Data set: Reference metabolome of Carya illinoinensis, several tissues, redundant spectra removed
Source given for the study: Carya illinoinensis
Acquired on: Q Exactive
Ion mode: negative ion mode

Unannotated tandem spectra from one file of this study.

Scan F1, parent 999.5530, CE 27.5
strong (above 20% of base peak): 309.207 197.118 397.135. weak (below 20%): 291.197 415.146 111.080 71.013 310.210 89.023 101.023 211.133 169.122 707.347 113.023.

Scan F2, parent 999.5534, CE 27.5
strong (above 20% of base peak): 309.207 197.118 291.197 397.135. weak (below 20%): 415.145 71.013 111.080 89.023 101.023 310.210 211.133 113.023 169.123 707.349.

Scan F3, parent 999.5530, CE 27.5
strong (above 20% of base peak): 293.212 289.181 291.197 307.191 309.207 397.134 71.013 101.023 89.023 415.145. weak (below 20%): 197.118 113.023 209.117 96.959.

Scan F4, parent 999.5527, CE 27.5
strong (above 20% of base peak): 293.212 289.181 307.191 291.197 71.013 397.135 89.023 309.207. weak (below 20%): 101.023 415.146 197.117 209.118 113.023 195.138.

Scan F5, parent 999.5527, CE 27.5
strong (above 20% of base peak): 291.197. weak (below 20%): 71.013 89.023 101.023 397.135 293.212 111.080 195.138 292.200 113.023 415.145 307.191 289.181 116.927.

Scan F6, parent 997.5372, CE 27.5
strong (above 20% of base peak): 293.212 309.207 397.135 289.181 307.191 197.117 71.013 305.176 89.023 415.145 101.023 291.196 195.138. weak (below 20%): 113.023.

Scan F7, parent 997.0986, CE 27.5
strong (above 20% of base peak): 301.035 151.003 380.992. weak (below 20%): 178.998 107.013 121.028 302.038 83.013 615.100 273.041 381.995 163.003 169.013 255.030.

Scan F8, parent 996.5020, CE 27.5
strong (above 20% of base peak): 289.181 290.185 96.959 71.012 300.999 125.023. weak (below 20%): 78.958 101.024 209.118 397.133 88.986 613.416 960.127 185.151.

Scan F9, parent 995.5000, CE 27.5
strong (above 20% of base peak): 977.490 125.023 137.023 995.501 165.018 271.134 146.036 167.034 827.461 313.145 277.218 179.034 164.010. weak (below 20%): 839.458.

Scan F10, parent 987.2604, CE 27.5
strong (above 20% of base peak): 315.051 165.018 395.008. weak (below 20%): 121.028 300.027 316.054 271.025 193.014 97.028.

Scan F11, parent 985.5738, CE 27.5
strong (above 20% of base peak): 327.217 397.135 277.217 309.207 295.228 311.223 415.146 293.212 171.102 71.013. weak (below 20%): 89.023 211.133 101.023 197.117.

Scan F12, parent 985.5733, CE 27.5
strong (above 20% of base peak): 293.212 397.134. weak (below 20%): 295.228 71.013 291.197 89.023 415.145 101.023 113.096 195.138 294.215 113.023 179.055 223.134.

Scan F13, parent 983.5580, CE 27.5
strong (above 20% of base peak): 293.212 309.207 397.135 197.118 291.197 415.146. weak (below 20%): 71.013 89.023 101.023 195.138 111.080 223.133 211.133 310.211.

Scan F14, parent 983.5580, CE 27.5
strong (above 20% of base peak): 293.212 309.207 197.118 397.135 415.146. weak (below 20%): 71.013 291.196 89.023 101.023 111.080 294.216 211.133 195.138 223.133.

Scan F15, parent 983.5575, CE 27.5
strong (above 20% of base peak): 293.212 211.133 291.197 397.135. weak (below 20%): 71.012 415.146 101.023 309.207 89.023 294.216 195.138 113.023 223.133 275.201.

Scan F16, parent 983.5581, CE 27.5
strong (above 20% of base peak): 293.212 291.196 397.135. weak (below 20%): 71.013 89.023 415.146 101.023 195.138 113.023 294.215 111.080 292.200 223.133 275.201.

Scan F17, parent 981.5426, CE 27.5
strong (above 20% of base peak): 293.212 289.181 307.191 397.135. weak (below 20%): 415.145 71.013 89.023 101.023 245.191 209.118 295.228 195.138 113.023 294.215.

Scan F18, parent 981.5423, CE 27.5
strong (above 20% of base peak): 293.212 289.181 397.135. weak (below 20%): 415.145 71.012 89.023 101.023 195.138 294.216 109.065 290.184 113.023 307.191 223.134.

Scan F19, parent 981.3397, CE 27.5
strong (above 20% of base peak): 447.093 314.043 299.020 315.051 271.025. weak (below 20%): 161.023 533.238 300.026 448.096 165.018 133.029 243.030 316.054 272.029.

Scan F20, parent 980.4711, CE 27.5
strong (above 20% of base peak): 490.356 70.074 487.342 489.351 488.345 491.357 548.665 397.133 209.119 300.998 346.331. weak (below 20%): 757.422 405.879.

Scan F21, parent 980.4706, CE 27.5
strong (above 20% of base peak): 209.118 70.087 293.212 125.023 300.999 71.013 397.136 209.045 121.028 89.023 309.208 210.120 99.912 547.568.

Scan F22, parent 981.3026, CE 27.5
strong (above 20% of base peak): 461.109 314.043 315.050 299.019 271.025. weak (below 20%): 300.025 462.112 165.018 121.028 316.054 243.029 272.027 109.028 193.014.

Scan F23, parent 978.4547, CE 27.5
strong (above 20% of base peak): 300.999 69.958 209.118 96.959 88.987 78.958 125.023 191.054 171.102 75.007 275.020 773.377 207.102 823.905.

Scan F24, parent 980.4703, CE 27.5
strong (above 20% of base peak): 209.118 300.998 125.023 210.121 309.205 189.018 71.012 223.133 151.039 137.023 169.013 275.019 191.056. weak (below 20%): 101.023.

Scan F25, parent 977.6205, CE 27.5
strong (above 20% of base peak): 327.218. weak (below 20%): 211.133 229.144 171.102 328.221 291.197 85.028 221.118 97.065 183.138 125.023 209.118 137.023 927.402.

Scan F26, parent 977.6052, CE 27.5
strong (above 20% of base peak): 341.233 397.135 255.233. weak (below 20%): 71.013 89.023 225.149 101.023 171.102 415.145 342.237 193.123 113.023 243.159 97.065.

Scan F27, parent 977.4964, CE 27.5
strong (above 20% of base peak): 209.118 309.207 397.135 291.196. weak (below 20%): 197.117 227.128 125.023 71.013 89.023 415.145 211.133 517.317 101.023 300.997.

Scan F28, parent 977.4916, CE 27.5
strong (above 20% of base peak): 343.082 328.059 313.035 298.012. weak (below 20%): 209.118 343.248 270.017 309.207 343.154 344.086 285.041 133.028 197.118 171.102.

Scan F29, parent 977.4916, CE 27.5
strong (above 20% of base peak): 343.082 328.059 313.035 298.012. weak (below 20%): 209.118 343.248 270.017 309.207 343.154 344.086 285.041 133.028 197.118 171.102.

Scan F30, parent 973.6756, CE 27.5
strong (above 20% of base peak): 487.341 485.327 486.330. weak (below 20%): 488.345 469.332 489.356 116.927 355.155.

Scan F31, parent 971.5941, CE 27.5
strong (above 20% of base peak): 295.228. weak (below 20%): 397.135 195.138 277.217 415.146 296.231 71.013 89.023 101.023 75.007 693.369 113.023 573.451.

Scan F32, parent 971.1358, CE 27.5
strong (above 20% of base peak): 317.030 493.062 301.035 477.067 151.003. weak (below 20%): 178.998 299.020 139.003 166.998 271.025 494.065 318.034 107.013 302.039.

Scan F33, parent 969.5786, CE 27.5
strong (above 20% of base peak): 295.227 293.212 397.135. weak (below 20%): 195.138 415.145 71.012 277.217 89.023 296.231 101.023 294.215 113.023 223.133 275.201.

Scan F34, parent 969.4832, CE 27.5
strong (above 20% of base peak): 293.212 209.118 969.479 397.135. weak (below 20%): 415.146 96.959 227.128 607.257 459.106 70.078 691.352 294.214 71.012 125.023.

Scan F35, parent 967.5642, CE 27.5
strong (above 20% of base peak): 309.207 197.118 277.217 397.135 71.013 89.023. weak (below 20%): 291.197 415.146 101.023 329.233 111.080 211.133 113.023 310.211.

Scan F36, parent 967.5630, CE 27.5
strong (above 20% of base peak): 293.212. weak (below 20%): 397.135 415.146 195.138 71.012 294.215 89.023 223.133 101.023 275.201 113.023 691.355 179.055.

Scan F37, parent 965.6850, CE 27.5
strong (above 20% of base peak): 471.347 965.684. weak (below 20%): 472.351 423.326.

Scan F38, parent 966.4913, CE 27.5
strong (above 20% of base peak): 209.118 96.959 300.999 125.023 71.013 295.229 116.927 275.017 210.121 175.039 471.347 480.423 649.744 171.102.

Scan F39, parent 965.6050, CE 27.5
strong (above 20% of base peak): 329.233 397.135 255.233. weak (below 20%): 211.133 71.013 415.145 89.023 101.023 229.144 171.102 330.237 311.223 113.023 709.364.

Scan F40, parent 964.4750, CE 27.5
strong (above 20% of base peak): 209.118 293.212 71.013 121.029 125.023 355.794 210.121 964.481 294.216 605.096 400.979 254.108 78.958 347.237.

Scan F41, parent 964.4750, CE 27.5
strong (above 20% of base peak): 209.118 293.212 71.012 300.998 397.138 125.023 78.958. weak (below 20%): 398.137 554.310 593.061 767.296 303.083 96.101 84.083.

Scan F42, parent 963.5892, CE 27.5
strong (above 20% of base peak): 327.217 397.135 255.233 171.102. weak (below 20%): 71.013 415.146 89.023 101.023 211.133 229.144 85.028 328.221 309.207 113.023.

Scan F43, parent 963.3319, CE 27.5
strong (above 20% of base peak): 96.959 439.106. weak (below 20%): 440.110 79.956.

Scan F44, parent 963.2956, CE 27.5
strong (above 20% of base peak): 315.051 165.018 395.007. weak (below 20%): 121.028 300.027 316.054 271.025 193.013 97.028 396.010.

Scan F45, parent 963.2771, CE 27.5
strong (above 20% of base peak): 499.182 152.010 108.020. weak (below 20%): 109.028 153.018 315.072 500.185 300.027 463.088 271.024 301.034 71.012 87.044 85.028.

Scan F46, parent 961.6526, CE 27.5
strong (above 20% of base peak): 469.332 961.653. weak (below 20%): 470.335 69.928.

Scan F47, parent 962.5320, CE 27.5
strong (above 20% of base peak): 75.008 902.546 209.117 962.522 472.353 71.013 471.348 901.545 85.028 125.024. weak (below 20%): 755.490 300.998 729.000 756.483.

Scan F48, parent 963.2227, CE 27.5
strong (above 20% of base peak): 301.035 151.003 380.992. weak (below 20%): 178.998 121.028 107.013 302.038.

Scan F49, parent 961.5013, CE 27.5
strong (above 20% of base peak): 293.212 209.118 397.135. weak (below 20%): 89.023 227.128 415.146 71.013 294.215 101.023 195.138 253.092 235.082 275.201 83.049.

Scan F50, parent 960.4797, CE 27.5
strong (above 20% of base peak): 116.928 293.212 294.217 223.132 88.987 224.137 125.023 295.218 397.135 472.351 471.348 71.013. weak (below 20%): 117.927 89.023.

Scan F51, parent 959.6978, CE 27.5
strong (above 20% of base peak): 471.348. weak (below 20%): 472.351 88.987 487.342 116.927.

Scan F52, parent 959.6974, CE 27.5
strong (above 20% of base peak): 471.348 487.343. weak (below 20%): 472.352 488.345.

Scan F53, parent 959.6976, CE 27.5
strong (above 20% of base peak): 471.348. weak (below 20%): 472.351.

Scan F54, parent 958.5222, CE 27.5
strong (above 20% of base peak): 80.964 75.008 670.692 840.272 741.824 235.921 374.928 579.864 374.743 209.116 379.128.

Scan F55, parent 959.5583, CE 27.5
strong (above 20% of base peak): 899.536 71.013 753.478 85.028 471.348. weak (below 20%): 900.541 73.028 88.987 472.352 83.012 101.023 131.034 89.023 105.018.

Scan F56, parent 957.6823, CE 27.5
strong (above 20% of base peak): 471.348. weak (below 20%): 472.351 293.212 116.927 223.133.

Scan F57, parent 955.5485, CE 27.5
strong (above 20% of base peak): 209.118 255.233 397.135. weak (below 20%): 71.012 379.123 227.128 89.023 101.023 415.146 116.928 87.007 653.373 113.023 781.415.

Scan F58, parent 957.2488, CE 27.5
strong (above 20% of base peak): 315.051 165.018 395.008. weak (below 20%): 121.028 300.027 316.054 193.014 271.025 97.028 396.011.

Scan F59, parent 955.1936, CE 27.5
strong (above 20% of base peak): 793.140 452.053 792.133. weak (below 20%): 453.060 955.189 794.143 775.131 481.056 300.027 479.041 271.025 478.031 161.024 480.048.

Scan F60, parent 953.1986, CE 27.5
strong (above 20% of base peak): 447.093 314.043 299.020 315.051 329.067 271.025. weak (below 20%): 300.026 165.018 505.099 113.023 448.096 243.030 175.024 71.013.

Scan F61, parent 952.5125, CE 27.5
strong (above 20% of base peak): 209.118 71.013 116.928 726.089 88.987 128.836.

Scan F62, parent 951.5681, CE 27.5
strong (above 20% of base peak): 293.212 397.135 277.217. weak (below 20%): 71.013 89.023 415.146 101.023 294.216 195.138 113.023 87.007 125.023 235.082 275.202.

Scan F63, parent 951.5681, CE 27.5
strong (above 20% of base peak): 293.212 277.217 397.135. weak (below 20%): 71.013 89.023 415.146 101.023 195.138 294.216 113.023 275.202 125.023 223.133 235.082.

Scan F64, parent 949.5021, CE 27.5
strong (above 20% of base peak): 341.233 209.118 397.135. weak (below 20%): 71.013 225.149 171.102 89.023 415.145 101.023 193.123 227.128 342.237 83.049 97.065.

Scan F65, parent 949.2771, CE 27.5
strong (above 20% of base peak): 497.166 152.011 108.020. weak (below 20%): 109.028 153.018 315.072 498.170 451.103 341.067 95.049 85.028 189.019 217.014 71.013.

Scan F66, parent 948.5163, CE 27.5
strong (above 20% of base peak): 209.118 293.212 472.350 471.347. weak (below 20%): 69.981 948.518 227.128 69.977 71.013 473.356 96.959 78.958 300.999 945.940.

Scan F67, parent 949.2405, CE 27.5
strong (above 20% of base peak): 949.240 449.102 448.095 787.187 423.087. weak (below 20%): 462.111 786.177 422.078 315.066 314.059 431.092 96.959 125.023 463.120.

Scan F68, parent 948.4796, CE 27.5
strong (above 20% of base peak): 209.118 397.133 89.023 471.348 293.212 227.128. weak (below 20%): 125.023 71.013 893.986 78.958 441.732 230.016 99.997 409.060.

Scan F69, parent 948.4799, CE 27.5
strong (above 20% of base peak): 471.347 209.118 472.353. weak (below 20%): 94.980 293.211 88.987 96.959 562.151 123.015 148.002 419.502 125.023 85.004 121.027.

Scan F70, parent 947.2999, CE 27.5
strong (above 20% of base peak): 315.051 165.018 395.008. weak (below 20%): 121.028 316.054 300.027 271.024 193.014 396.011 97.028 317.056.

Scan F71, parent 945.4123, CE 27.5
strong (above 20% of base peak): 125.023 927.403 137.023 945.412 165.018 271.134 209.118 146.036 167.034 313.144 164.011. weak (below 20%): 419.187 83.013 777.369.

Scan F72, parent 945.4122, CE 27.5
strong (above 20% of base peak): 125.023 927.401 137.023 945.412 165.018 271.134 209.118 146.037 167.034 313.145 777.368 419.187. weak (below 20%): 928.403 164.011.

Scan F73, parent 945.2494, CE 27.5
strong (above 20% of base peak): 315.051 165.018 395.008. weak (below 20%): 121.028 316.054 300.027 193.014 271.025 396.010 97.028 287.056.

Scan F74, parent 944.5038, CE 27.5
strong (above 20% of base peak): 207.102 884.475 277.217 397.134 209.117 225.113 109.065 278.221 71.013 88.987 89.023 163.112 398.136 208.105.

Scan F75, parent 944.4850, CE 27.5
strong (above 20% of base peak): 223.134 224.137 71.012 398.140 277.216 278.221 397.136 89.023 96.959 279.222 399.141 116.927 101.023 88.987.

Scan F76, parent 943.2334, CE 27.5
strong (above 20% of base peak): 120.995 447.093 300.027 301.035. weak (below 20%): 271.025 255.030 151.003 448.096 178.998 243.030 495.130.

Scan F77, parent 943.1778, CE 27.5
strong (above 20% of base peak): 479.083 316.022 463.088 271.025 300.027 317.029. weak (below 20%): 301.034 299.020 287.020 480.086 255.030 151.003 165.990 178.998.

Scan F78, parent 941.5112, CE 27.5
strong (above 20% of base peak): 223.133 277.217 397.135 71.012. weak (below 20%): 89.023 101.023 379.126 205.123 415.146 195.138 603.266 113.023 621.275 125.023.

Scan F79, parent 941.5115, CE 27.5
strong (above 20% of base peak): 223.133 277.217 397.135 71.013. weak (below 20%): 621.277 101.023 89.023 603.266 415.145 195.139 205.123 113.023 379.124 119.034.

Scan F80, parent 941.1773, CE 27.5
strong (above 20% of base peak): 452.054 779.125 778.118 453.060. weak (below 20%): 941.177 780.128 481.057 200.047 433.077 478.033 300.026 761.110 479.041 125.023.

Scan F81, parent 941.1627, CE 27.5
strong (above 20% of base peak): 301.035 477.067 151.003. weak (below 20%): 178.998 463.088 316.022 478.071 107.013 121.028 302.038 271.025 255.029 163.003 109.028.

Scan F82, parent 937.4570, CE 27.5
strong (above 20% of base peak): 293.212 209.118 397.135 937.458 227.128. weak (below 20%): 415.146 71.012 89.023 294.215 691.355 101.023 113.024 125.023 179.055.

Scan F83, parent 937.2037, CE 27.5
strong (above 20% of base peak): 489.104 174.031 175.039 169.013 447.093. weak (below 20%): 271.046 125.023 313.056 300.027 490.107 211.024 301.032 217.050 229.050.

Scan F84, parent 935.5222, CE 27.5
strong (above 20% of base peak): 221.118 255.233 239.128 397.134 875.500 71.013 89.023. weak (below 20%): 85.028 101.023 83.049 379.125 415.144 113.023 125.023.

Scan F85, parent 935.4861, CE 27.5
strong (above 20% of base peak): 327.217 209.118 397.135. weak (below 20%): 171.102 415.146 211.133 71.012 229.144 309.207 89.023 101.023 85.028 227.128 328.221.

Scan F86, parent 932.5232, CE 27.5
strong (above 20% of base peak): 471.347 472.353 78.958 96.959 71.013 72.992 88.987 209.117. weak (below 20%): 80.964 89.023 152.995 223.133 191.056 398.140.

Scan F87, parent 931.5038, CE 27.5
strong (above 20% of base peak): 209.118 397.134 931.499 255.233 227.129 70.018. weak (below 20%): 379.123 653.372 589.248 415.143 101.023 71.012 635.364 845.483.

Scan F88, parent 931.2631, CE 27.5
strong (above 20% of base peak): 463.088 300.027 323.124 301.035 189.066 271.024 467.167 305.114 203.082 255.030 161.071. weak (below 20%): 175.087 365.135 229.098.

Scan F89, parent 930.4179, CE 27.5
strong (above 20% of base peak): 125.023 300.999 175.039 209.117 169.013 768.292 191.055 177.018 109.028 289.073 71.013 161.024 101.024 299.991.

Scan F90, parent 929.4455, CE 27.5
strong (above 20% of base peak): 441.098 487.343 189.019. weak (below 20%): 442.101 398.078 293.212 397.071 423.087 488.347 383.056 161.023 239.071 380.068 377.082.

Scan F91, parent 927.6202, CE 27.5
strong (above 20% of base peak): 293.212. weak (below 20%): 471.348 294.215 195.138 223.133 275.201 472.352.
